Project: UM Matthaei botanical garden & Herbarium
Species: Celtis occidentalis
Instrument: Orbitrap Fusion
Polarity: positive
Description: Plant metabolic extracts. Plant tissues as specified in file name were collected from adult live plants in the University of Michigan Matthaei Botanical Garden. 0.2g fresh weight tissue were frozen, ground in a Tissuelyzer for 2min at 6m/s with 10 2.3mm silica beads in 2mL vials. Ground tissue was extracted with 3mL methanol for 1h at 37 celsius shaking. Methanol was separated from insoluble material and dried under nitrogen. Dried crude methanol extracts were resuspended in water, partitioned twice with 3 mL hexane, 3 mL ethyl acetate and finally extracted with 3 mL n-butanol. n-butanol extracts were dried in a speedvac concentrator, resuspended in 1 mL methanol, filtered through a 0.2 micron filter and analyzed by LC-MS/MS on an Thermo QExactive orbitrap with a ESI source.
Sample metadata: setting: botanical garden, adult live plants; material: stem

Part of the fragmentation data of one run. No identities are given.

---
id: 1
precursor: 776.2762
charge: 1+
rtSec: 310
MZ: [399.1067,383.1118,351.0858,381.0952,388.1463,335.7452,582.3836,163.0045,82.8990,402.4366,191.2471]
height: [100,51,19,18,4,4,4,4,4,3,3]

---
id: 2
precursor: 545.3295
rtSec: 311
MZ: [369.1876,545.3286,317.0842]
height: [100,66,3]

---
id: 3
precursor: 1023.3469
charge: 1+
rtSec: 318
MZ: [1023.3380,798.2681,175.0364,797.2623,783.2395,769.2682,635.2067,665.2137,645.2141,619.2131,902.8890,494.2491,975.5069,591.2173,136.1692]
height: [100,89,24,16,13,10,8,8,7,7,6,6,6,5,5]

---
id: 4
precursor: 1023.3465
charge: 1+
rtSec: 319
MZ: [1023.3436,798.2672,175.0364,797.2620,769.2679,783.2507,665.2180,966.4388,310.6785,105.9999]
height: [100,89,21,17,8,8,8,5,4,4]

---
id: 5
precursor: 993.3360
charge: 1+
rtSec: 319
MZ: [993.3312,798.2679,797.2587,175.0357,783.2435,645.2133,619.2133,683.6004,205.0477]
height: [100,80,18,18,8,8,6,6,5]

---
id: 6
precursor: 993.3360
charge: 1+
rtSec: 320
MZ: [993.3337,798.2688,175.0359,783.2476,797.2552,619.2116,665.2203,769.2615,453.1546,923.1506,963.3318,799.2711,608.4298,831.2748,567.5214,535.1494]
height: [100,83,18,12,12,9,8,7,7,6,6,6,5,5,5,4]

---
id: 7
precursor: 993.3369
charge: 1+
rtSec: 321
MZ: [993.3334,798.2670,175.0366,797.2603,799.2823,619.2172,783.2510,647.2070,378.7732,181.1387,781.8004,522.3890,165.0009,275.8415]
height: [100,75,14,12,6,6,6,6,5,5,5,5,5,4]

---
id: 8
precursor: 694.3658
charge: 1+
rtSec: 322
MZ: [136.0616,438.1613,250.1294,376.1609,394.1711,97.0649,456.1708,676.3530,241.1065,294.1181,420.1497,412.1821,232.1189,135.1166,109.1011,97.0286,259.1178,338.2327]
height: [100,37,18,18,15,13,10,10,8,8,7,7,6,4,4,4,4,4]

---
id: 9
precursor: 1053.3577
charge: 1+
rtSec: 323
MZ: [1053.3550,828.2776,205.0465,827.2716,695.2235,666.2234,439.1380,813.2521,272.6986,258.7316,231.1959,675.2363,897.6176,372.8836,398.7423,199.0224,156.9544]
height: [100,64,39,17,9,9,7,7,6,6,6,6,6,6,5,4,4]

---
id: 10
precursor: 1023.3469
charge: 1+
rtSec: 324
MZ: [1023.3400,798.2701,175.0359,797.2616,769.2650,453.1508,665.2162,783.2468,645.2177,344.2742,227.8506]
height: [100,82,25,15,8,8,7,7,6,5,5]

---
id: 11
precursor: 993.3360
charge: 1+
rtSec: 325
MZ: [993.3329,798.2693,797.2648,175.0366,783.2483,619.2145,963.3202,948.9557,390.3218,439.1385,394.2930,164.8122,314.8284,96.8619,393.1228,180.0869,154.0228,98.0666]
height: [100,72,32,17,10,9,8,8,7,7,7,7,6,6,6,6,6,5]

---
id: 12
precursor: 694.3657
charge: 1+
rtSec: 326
MZ: [136.0616,438.1612,394.1713,376.1620,97.0650,250.1301,676.3546,456.1727,294.1194,241.1056,232.1194,420.1534,135.1169,412.1826,597.4999,127.0385,190.1081,577.4794]
height: [100,46,26,15,12,10,10,9,8,7,6,5,5,4,4,4,4,4]

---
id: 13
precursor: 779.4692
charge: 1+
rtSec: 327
MZ: [319.2010,177.0544,523.2629,779.4682,761.4554,248.1272,379.2216,541.2763,319.2353,624.5229,398.7218,165.8797,330.2898,93.0993]
height: [100,50,46,30,16,13,13,9,9,6,6,5,5,4]

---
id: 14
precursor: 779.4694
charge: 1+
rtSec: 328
MZ: [319.2008,177.0543,523.2641,779.4663,761.4528,248.1279,541.2737,379.2209,143.1544,185.1640,746.2106,505.2534,347.2190,670.5013,754.0785,481.2557,335.6747,193.9342]
height: [100,40,38,37,16,9,9,7,6,6,5,5,3,3,3,3,3,3]

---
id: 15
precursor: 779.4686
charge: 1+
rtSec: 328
MZ: [319.2004,779.4696,523.2651,177.0543,761.4556,541.2727,379.2207,498.0793,340.3589,282.2436,271.9052,117.9386,272.2946]
height: [100,50,44,41,15,12,9,5,5,5,5,5,5]

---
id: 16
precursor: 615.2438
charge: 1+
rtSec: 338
MZ: [615.2381,167.0698,203.0518,387.1440,547.0196,602.6271,82.9109]
height: [100,44,12,11,7,7,6]

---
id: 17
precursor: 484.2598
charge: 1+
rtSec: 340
MZ: [484.2585,248.1274,177.0543,237.1381]
height: [100,44,20,15]

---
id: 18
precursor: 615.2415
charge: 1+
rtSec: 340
MZ: [615.2392,203.0516,405.1654,335.6679,167.0697,159.0408,477.1331,435.1740,165.0474,343.3918,177.9680]
height: [100,25,16,13,11,5,4,4,4,4,3]

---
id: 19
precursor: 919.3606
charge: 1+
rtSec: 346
MZ: [353.0649,455.0969,473.1069,757.3093,637.2604,421.1260,379.1165,541.1691,437.0865,323.0540,739.2930,377.0655,619.2458,523.1605,335.0543,419.0727,311.0544,505.1502]
height: [100,83,65,50,42,40,38,30,28,22,17,16,15,13,13,12,12,11]

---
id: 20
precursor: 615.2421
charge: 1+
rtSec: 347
MZ: [615.2390,405.1659,203.0516,435.1770,256.1053,202.0592,265.3267,242.7513,196.9194]
height: [100,15,11,5,5,4,3,2,2]

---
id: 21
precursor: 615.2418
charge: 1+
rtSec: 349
MZ: [615.2388,405.1665,203.0525,435.1740,256.1058,161.0596,102.8616,185.9217]
height: [100,17,16,13,7,6,5,5]

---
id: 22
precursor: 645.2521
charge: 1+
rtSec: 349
MZ: [645.2478,435.1758,175.1482,203.0526,189.0516,387.3263,617.5178,242.7559,465.1873,383.0642,78.9443,71.0978]
height: [100,19,16,15,9,5,5,4,4,4,4,3]

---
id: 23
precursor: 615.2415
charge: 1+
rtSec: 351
MZ: [615.2377,203.0512,405.1674,435.1777,256.1052,202.0588,406.7698,576.8616,370.7316,452.4725,155.8220,138.0501,177.0556,67.8926,56.0544]
height: [100,17,14,13,7,5,5,4,4,4,3,3,3,3,3]

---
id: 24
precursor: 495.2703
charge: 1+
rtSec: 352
MZ: [403.1857,242.1170,283.1438,421.1953,184.1119,186.1274,359.1960,330.1687,385.1754,218.0657,175.1479,188.0704,199.1228,73.0653,377.2059,357.1816,229.0971,198.1273]
height: [100,54,25,18,17,16,14,11,9,9,6,6,6,5,5,4,4,4]

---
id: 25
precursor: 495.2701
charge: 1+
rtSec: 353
MZ: [403.1857,242.1169,283.1436,421.1957,359.1942,175.1479,184.1119,186.1275,385.1750,330.1687,218.0654,377.2101,199.1232,198.1274,229.0973,159.0640,259.1449,367.1622]
height: [100,47,24,20,18,15,14,11,10,9,8,5,5,4,4,4,4,4]

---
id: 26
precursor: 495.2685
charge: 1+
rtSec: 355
MZ: [403.1853,242.1169,421.1957,283.1438,355.1719,184.1117,186.1279,359.1973,175.1476,218.0651,159.0650,335.7025,229.0975,385.1772,141.0543,377.2070,335.6609,330.1693]
height: [100,60,38,32,28,21,20,19,18,15,12,11,10,10,9,8,8,7]

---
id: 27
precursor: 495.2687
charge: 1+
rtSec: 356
MZ: [403.1856,242.1169,283.1435,421.1956,184.1121,355.1719,186.1275,359.1955,218.0647,385.1746,330.1693,188.0705,259.1434,73.0653,229.0967,357.1811,55.0548,377.2054]
height: [100,52,32,26,20,20,17,16,8,7,7,6,5,5,5,5,5,5]

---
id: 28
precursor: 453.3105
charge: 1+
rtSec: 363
MZ: [453.3101,248.1275,177.0543,206.1899]
height: [100,52,23,15]

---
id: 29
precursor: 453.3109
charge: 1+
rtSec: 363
MZ: [453.3101,248.1275,177.0543,206.1899]
height: [100,55,24,15]

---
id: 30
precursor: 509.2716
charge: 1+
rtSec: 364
MZ: [269.0624,271.0785,289.0528,263.1982,465.2437,287.0359,248.1289,245.0636,178.0597,465.1024,491.2238,79.0963]
height: [100,52,36,10,8,8,6,6,5,4,4,3]

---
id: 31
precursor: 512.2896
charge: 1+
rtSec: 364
MZ: [512.2901,248.1273,265.1692,177.0545,335.6691,335.7053,82.9080,192.1457,210.1571,209.1512,123.9718,261.9605]
height: [100,25,11,10,2,2,1,1,1,1,1,1]

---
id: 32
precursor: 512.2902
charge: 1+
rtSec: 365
MZ: [512.2898,248.1275,265.1692,177.0541,192.1456,191.1429,133.1007,265.1407,209.1544]
height: [100,24,13,10,1,1,1,1,1]

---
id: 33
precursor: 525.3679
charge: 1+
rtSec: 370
MZ: [525.3679,248.1275,209.1536,177.0544,278.2470,165.1290,341.1385,393.3760,211.2395,66.9165,94.9387,50.9996,70.0272,55.0788]
height: [100,36,19,15,10,3,2,2,2,2,2,2,2,2]

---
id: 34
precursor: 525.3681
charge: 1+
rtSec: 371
MZ: [525.3686,248.1276,209.1532,278.2469,177.0546,244.1704,380.0683,97.0508,498.7955,158.0041,94.9597,61.0380]
height: [100,26,22,18,11,4,3,3,3,3,3,3]

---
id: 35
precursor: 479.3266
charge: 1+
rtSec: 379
MZ: [479.3257,248.1267,451.2927,435.2642,177.0539,421.2468,450.2869,335.7134,232.2049,335.6739,310.2345,335.7929,54.9003,217.8011]
height: [100,14,10,9,8,7,6,5,4,2,2,1,1,1]

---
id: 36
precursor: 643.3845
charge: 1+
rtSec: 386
MZ: [325.1904,138.1276,385.2477,188.0703,196.1328,177.0542,331.2004]
height: [100,13,11,5,3,3,2]

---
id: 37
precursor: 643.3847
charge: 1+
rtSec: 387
MZ: [325.1903,385.2479,138.1276,188.0701,196.1330,331.2019,177.0544]
height: [100,13,12,6,3,2,2]

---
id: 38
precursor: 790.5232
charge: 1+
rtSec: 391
MZ: [790.5208,641.4008,86.0969,308.3746,195.8453,109.8877,94.0103]
height: [100,35,12,7,6,6,5]

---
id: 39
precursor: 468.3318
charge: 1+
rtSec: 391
MZ: [468.3312,268.1902,293.2098,396.2737,196.1331,212.1643,314.1942,335.6894,158.1175,335.7286,237.1487,87.0445,275.2019,203.1265,112.0766,139.1112,98.0600,93.0702]
height: [100,73,26,25,21,7,5,5,5,4,4,4,3,3,2,2,2,2]

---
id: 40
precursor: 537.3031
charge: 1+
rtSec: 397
MZ: [537.3022,297.0940,299.1096,335.6504,300.0627,263.1975,299.0609,261.1813,335.7223,271.9353,289.9325,245.0898]
height: [100,27,14,11,8,6,6,6,4,4,3,3]

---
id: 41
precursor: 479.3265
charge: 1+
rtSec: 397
MZ: [479.3266,436.2704,407.2303,248.1259,335.6963,177.0544,232.2055,409.1388,422.1219,335.6590,351.0702,265.8551,385.2938,159.1848,271.9939,242.9818,243.0063]
height: [100,20,16,12,8,7,4,2,2,2,2,2,2,2,2,2,2]

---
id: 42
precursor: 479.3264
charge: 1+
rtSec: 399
MZ: [479.3260,436.2709,407.2316,248.1266,177.0544,421.2480,232.2048,188.1427,330.1245,436.2107,435.2583,279.1168,206.2229,214.9466,71.9601,59.0371]
height: [100,32,25,11,6,3,2,2,2,1,1,1,1,1,1,1]

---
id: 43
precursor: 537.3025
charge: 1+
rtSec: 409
MZ: [537.3029,297.0934,299.1093,263.1974,177.0543,343.1652,300.0602,184.1681,261.1836,64.9517]
height: [100,22,13,8,7,5,3,3,2,2]

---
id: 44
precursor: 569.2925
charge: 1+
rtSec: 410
MZ: [451.2285,297.0936,299.1095,569.2899,415.1561,355.1712,201.0362,335.6877,335.7246,441.1743,417.1729,423.1595,314.1142,182.1125,130.0045,203.0508,128.0364]
height: [100,83,36,28,12,8,7,6,6,4,4,4,3,3,3,3,3]

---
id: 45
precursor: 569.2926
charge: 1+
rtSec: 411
MZ: [297.0940,451.2293,299.1100,569.2905,355.1716,415.1565,201.0367,417.1691,289.0492,196.8241,344.7466,105.0206,51.9204]
height: [100,97,38,27,16,15,7,7,6,5,5,5,4]

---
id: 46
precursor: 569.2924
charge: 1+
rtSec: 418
MZ: [451.2295,569.2925,551.3843,297.0938,355.1712,453.3091,335.6880,299.1099,177.0547,248.1284,335.7257,441.1720,81.0705,95.0860,57.0707,119.0860]
height: [100,24,14,7,7,7,6,5,4,3,3,2,2,2,2,2]

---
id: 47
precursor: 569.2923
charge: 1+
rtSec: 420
MZ: [451.2292,569.2924,297.0941,299.1101,551.3871,355.1704,415.1586,453.3078,175.1474,441.1717,417.1719,423.1618,57.0707]
height: [100,23,22,14,9,8,5,4,3,3,3,3,2]

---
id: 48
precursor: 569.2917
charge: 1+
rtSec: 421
MZ: [451.2294,297.0941,569.2905,299.1095,355.1714,551.3837,453.3091,175.1474,405.0158,219.1671,118.1224]
height: [100,24,21,19,7,5,5,3,3,3,2]

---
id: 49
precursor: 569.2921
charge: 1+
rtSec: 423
MZ: [451.2292,299.1092,297.0935,569.2919,355.1719,415.1534,335.6869,551.3823,417.1735,55.0548,335.7217,441.1708,335.6525,277.2223,455.2611,525.3066,258.2043,203.0537]
height: [100,41,32,25,6,5,5,5,4,4,4,4,2,2,2,2,2,2]

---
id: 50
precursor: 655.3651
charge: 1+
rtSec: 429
MZ: [537.3024,297.0940,299.1096,655.3648,417.1716,415.1563,441.2437,263.1977,509.2324,289.0540,287.0376,568.5176,261.1820,203.0533,497.0227,279.1920,487.1906]
height: [100,63,51,44,15,12,10,6,4,3,3,3,2,2,2,2,2]

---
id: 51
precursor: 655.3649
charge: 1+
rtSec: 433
MZ: [537.3025,297.0939,299.1096,655.3649,415.1568,417.1725,441.2448,263.1977,201.0367,287.0363,289.0526,279.1928,269.0250,527.2415,611.3727]
height: [100,72,47,40,11,11,8,7,4,3,3,3,2,2,2]

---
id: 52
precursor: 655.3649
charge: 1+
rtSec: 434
MZ: [537.3022,297.0932,299.1081,655.3656,417.1733,201.1068,326.1041,217.2113,244.0217,429.0789,165.9294,99.1105]
height: [100,57,36,31,10,8,8,8,8,7,7,7]

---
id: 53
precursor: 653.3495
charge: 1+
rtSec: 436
MZ: [299.1096,535.2870,653.3504,609.3608,417.1718,297.0943,259.1661,537.3008,203.0523,439.2291,289.0522,635.3383,261.1817,441.2475,517.2769,591.3467]
height: [100,71,49,26,14,9,6,5,5,5,4,3,3,3,2,2]

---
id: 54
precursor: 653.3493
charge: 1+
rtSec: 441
MZ: [299.1094,535.2867,653.3489,417.1722,297.0939,289.0522,259.1661,203.0521,439.2285,261.1820]
height: [100,63,21,18,8,5,5,4,4,2]

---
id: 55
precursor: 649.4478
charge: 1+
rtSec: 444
MZ: [223.1297,177.0880,253.1400,207.0985,193.1193,269.1713,299.1816,369.2243,283.1506,131.1065,59.0498,251.1242,469.1425]
height: [100,88,62,54,36,9,8,6,5,5,4,3,3]

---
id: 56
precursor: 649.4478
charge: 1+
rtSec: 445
MZ: [223.1297,177.0880,253.1400,207.0985,193.1194,269.1716,299.1816,131.1064,283.1512,369.2241,59.0497,251.1248,339.2137,297.1660]
height: [100,91,64,51,36,9,9,6,5,5,4,3,2,2]

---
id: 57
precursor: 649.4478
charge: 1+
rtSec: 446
MZ: [223.1297,177.0880,253.1401,207.0985,193.1193,299.1820,269.1714,283.1508,369.2245,131.1066,59.0498,251.1243]
height: [100,90,61,52,34,9,9,5,5,4,4,3]

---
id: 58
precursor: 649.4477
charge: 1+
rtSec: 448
MZ: [223.1297,177.0880,253.1401,207.0985,193.1193,269.1714,299.1816,131.1065,369.2240,283.1515,59.0498,297.1666,251.1255]
height: [100,91,59,54,35,9,8,5,4,3,3,3,2]

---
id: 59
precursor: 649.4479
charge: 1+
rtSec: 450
MZ: [223.1297,177.0880,253.1401,207.0985,193.1193,269.1716,299.1819,369.2241,131.1065,283.1504,59.0498,251.1248,297.1665]
height: [100,98,59,56,37,8,7,6,6,4,3,3,2]

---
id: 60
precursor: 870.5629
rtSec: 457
MZ: [870.5624,592.2665,519.2376,531.2384,591.2590,520.2455,548.2770,533.2534,459.2166,593.2729,492.2495,838.5334,460.2241,560.2374,516.2513,532.2448,503.2426,505.2220]
height: [100,22,12,11,10,9,5,5,3,3,3,2,2,1,1,1,1,1]

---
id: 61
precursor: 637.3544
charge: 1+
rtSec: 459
MZ: [299.1096,519.2919,297.0938,637.3549,417.1722,501.2815,619.3436,415.1571,423.2349,289.0523,203.0519,559.2327,201.0361,287.0372,405.2212,491.2245,619.2509]
height: [100,98,58,24,18,17,10,8,6,5,5,4,3,3,3,2,2]

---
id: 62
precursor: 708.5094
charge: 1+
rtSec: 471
MZ: [551.3275,495.2650,607.3900,663.4525,439.2023,377.3183,57.0705,708.5160]
height: [100,98,92,59,11,4,3,2]

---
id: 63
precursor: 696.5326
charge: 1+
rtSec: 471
MZ: [309.2780,262.2523,516.4763,89.0600,133.0857,280.2629,518.4924,250.2523,272.2574,245.2258,534.4863,177.1118,95.0859,121.1010,696.5372,109.1011,60.0451,81.0703]
height: [100,76,15,13,12,6,5,5,5,4,3,3,3,3,3,2,2,2]

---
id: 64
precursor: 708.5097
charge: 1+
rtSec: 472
MZ: [551.3273,607.3901,495.2650,663.4521,439.2020,377.3193,708.5167]
height: [100,90,90,60,13,3,2]

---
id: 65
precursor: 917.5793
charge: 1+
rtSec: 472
MZ: [639.2802,579.2617,917.5724,607.2540,885.5500,551.2677,565.2438,552.2779,503.2436,606.2462,621.2324,521.2536,799.5546,580.2712,547.2365,517.2213,899.5253,561.2137]
height: [100,63,50,48,43,35,34,27,24,18,15,14,10,9,9,8,7,6]

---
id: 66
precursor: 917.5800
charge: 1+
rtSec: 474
MZ: [639.2794,579.2614,917.5703,607.2538,885.5500,551.2672,565.2432,552.2778,503.2437,621.2311,606.2461,521.2544,547.2330,799.5506,580.2697,899.5271,561.2114,858.5597]
height: [100,66,54,46,40,37,36,29,24,18,17,13,10,9,9,7,7,7]

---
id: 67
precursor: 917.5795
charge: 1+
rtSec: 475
MZ: [639.2802,579.2612,917.5715,607.2542,885.5504,551.2666,565.2435,552.2770,503.2427,606.2463,621.2321,521.2543,799.5491,547.2316,580.2706,899.5240,517.2247,480.2544]
height: [100,71,53,47,43,38,37,29,24,17,15,13,12,11,10,8,6,5]

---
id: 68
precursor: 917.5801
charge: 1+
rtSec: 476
MZ: [639.2798,579.2610,917.5707,607.2538,551.2661,885.5510,565.2432,552.2768,503.2437,606.2462,621.2316,521.2540,580.2684,547.2337,799.5480,517.2205,899.5294,858.5562]
height: [100,68,47,46,38,38,35,30,23,17,15,14,10,9,8,7,6,6]

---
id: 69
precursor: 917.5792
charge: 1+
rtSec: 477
MZ: [639.2797,579.2608,917.5714,607.2538,551.2664,885.5500,565.2440,552.2767,503.2428,606.2457,521.2531,621.2336,799.5464,580.2680,547.2328,517.2205,561.2096,899.5246]
height: [100,68,53,45,42,40,37,30,24,18,16,15,11,10,9,6,5,5]

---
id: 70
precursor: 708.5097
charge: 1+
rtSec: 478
MZ: [551.3271,495.2646,607.3898,663.4519,439.2017,57.0705]
height: [100,92,82,56,12,2]

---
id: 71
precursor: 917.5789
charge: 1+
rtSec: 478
MZ: [639.2804,579.2606,917.5718,607.2541,551.2667,885.5507,565.2435,552.2766,503.2430,606.2457,521.2534,621.2301,547.2325,799.5479,580.2700,899.5273,517.2239,480.2502]
height: [100,66,50,44,39,38,31,30,24,15,13,12,11,10,10,6,5,5]

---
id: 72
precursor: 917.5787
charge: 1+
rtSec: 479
MZ: [639.2803,579.2607,917.5723,607.2535,551.2670,565.2433,885.5493,552.2764,503.2430,606.2465,521.2545,621.2320,547.2338,580.2708,799.5474,899.5250,858.5598,517.2222]
height: [100,69,55,43,39,37,36,32,21,17,15,15,11,11,9,6,5,5]

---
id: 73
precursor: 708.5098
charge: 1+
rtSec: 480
MZ: [551.3271,607.3896,495.2647,663.4520,439.2020,57.0705,377.3188]
height: [100,91,91,58,12,2,2]

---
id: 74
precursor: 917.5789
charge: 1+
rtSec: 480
MZ: [639.2802,579.2603,917.5708,607.2538,551.2657,885.5500,565.2435,552.2769,503.2426,521.2521,606.2463,621.2299,547.2327,580.2690,799.5510,595.2535,899.5231,480.2519]
height: [100,65,48,44,40,39,33,31,21,15,14,12,11,10,8,5,5,4]
